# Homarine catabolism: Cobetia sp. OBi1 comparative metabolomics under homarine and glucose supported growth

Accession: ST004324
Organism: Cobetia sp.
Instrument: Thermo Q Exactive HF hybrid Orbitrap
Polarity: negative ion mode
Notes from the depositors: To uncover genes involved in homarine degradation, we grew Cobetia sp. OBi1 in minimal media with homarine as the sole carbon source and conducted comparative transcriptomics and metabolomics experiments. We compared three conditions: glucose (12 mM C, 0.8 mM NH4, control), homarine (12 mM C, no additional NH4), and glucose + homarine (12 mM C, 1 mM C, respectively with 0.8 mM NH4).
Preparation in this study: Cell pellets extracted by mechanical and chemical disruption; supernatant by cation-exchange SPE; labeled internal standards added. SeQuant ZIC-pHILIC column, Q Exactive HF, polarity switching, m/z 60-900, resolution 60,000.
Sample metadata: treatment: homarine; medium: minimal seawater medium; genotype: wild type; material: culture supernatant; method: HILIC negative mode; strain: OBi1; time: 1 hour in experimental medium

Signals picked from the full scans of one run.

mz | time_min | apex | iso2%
311.170 | 21.54 | 3.0e5 | -
284.268 | 21.54 | 1.1e5 | -
144.975 | 21.54 | 7.0e4 | -
192.963 | 21.54 | 6.1e4 | -
227.202 | 21.54 | 4.9e4 | -
139.937 | 21.56 | 5.4e4 | -
208.950 | 21.57 | 5.7e4 | -
186.933 | 21.59 | 5.0e4 | -
152.046 | 21.62 | 2.8e5 | -
114.019 | 21.62 | 2.3e5 | -
164.046 | 21.62 | 2.2e5 | -
110.043 | 21.62 | 2.0e5 | -
61.017 | 21.62 | 1.9e5 | -
139.051 | 21.62 | 1.7e5 | -
191.094 | 21.62 | 1.2e5 | -
168.041 | 21.62 | 8.5e4 | -
229.085 | 21.62 | 8.3e4 | -
116.034 | 21.62 | 8.0e4 | -
94.029 | 21.63 | 2.2e5 | -
134.072 | 21.63 | 1.7e5 | -
228.089 | 21.63 | 1.6e5 | -
89.013 | 21.63 | 1.5e5 | -
179.057 | 21.63 | 1.5e5 | -
88.003 | 21.63 | 1.4e5 | -
117.020 | 21.63 | 9.6e4 | -
169.051 | 21.63 | 9.5e4 | -
230.105 | 21.63 | 8.9e4 | -
176.057 | 21.63 | 7.2e4 | -
218.068 | 21.63 | 7.0e4 | -
167.057 | 21.63 | 6.9e4 | -
220.084 | 21.63 | 6.8e4 | -
94.963 | 21.63 | 5.4e4 | -
226.074 | 21.63 | 5.2e4 | -
176.083 | 21.65 | 7.7e4 | -
155.036 | 21.65 | 6.4e4 | -
280.906 | 21.65 | 6.2e4 | -
140.035 | 21.65 | 5.0e4 | -
207.089 | 21.68 | 9.9e4 | -
159.030 | 21.68 | 9.8e4 | -
157.011 | 21.68 | 9.6e4 | -
234.100 | 21.68 | 8.1e4 | -
190.062 | 21.68 | 7.0e4 | -
215.094 | 21.68 | 6.7e4 | -
246.100 | 21.68 | 6.2e4 | -
212.873 | 21.68 | 5.9e4 | -
112.003 | 21.68 | 5.6e4 | -
123.467 | 21.68 | 5.5e4 | -
230.069 | 21.68 | 4.7e4 | -
61.027 | 21.69 | 8.4e4 | -
222.930 | 21.69 | 6.3e4 | -
150.959 | 21.71 | 7.7e4 | -
194.906 | 21.71 | 5.6e4 | -
182.057 | 21.72 | 8.1e4 | -
164.065 | 21.72 | 6.0e4 | -
76.987 | 21.74 | 1.9e5 | -
199.074 | 21.74 | 7.0e4 | -
123.030 | 21.74 | 6.8e4 | -
212.017 | 21.74 | 6.4e4 | -
168.077 | 21.74 | 6.3e4 | -
61.036 | 21.77 | 9.5e4 | -
168.961 | 21.77 | 8.4e4 | -
159.011 | 21.77 | 5.9e4 | -
103.039 | 21.77 | 5.7e4 | -
249.977 | 21.79 | 9.3e4 | -
111.019 | 21.80 | 3.0e5 | -
76.003 | 21.80 | 2.2e5 | -
101.035 | 21.80 | 9.6e4 | -
127.014 | 21.80 | 7.7e4 | -
158.016 | 21.80 | 6.3e4 | -
96.019 | 21.80 | 6.2e4 | -
238.095 | 21.80 | 5.7e4 | -
192.963 | 21.80 | 5.6e4 | -
95.060 | 21.80 | 5.4e4 | -
140.035 | 21.80 | 4.9e4 | -
107.037 | 21.82 | 8.6e4 | -
99.055 | 21.82 | 6.2e4 | -
61.027 | 21.83 | 5.0e4 | -
178.073 | 21.85 | 4.8e4 | -
139.937 | 21.86 | 6.6e4 | -
280.906 | 21.86 | 4.7e4 | -
148.112 | 21.88 | 6.2e4 | -
176.083 | 21.91 | 7.4e4 | -
199.073 | 21.91 | 4.9e4 | -
103.039 | 21.94 | 5.3e4 | -
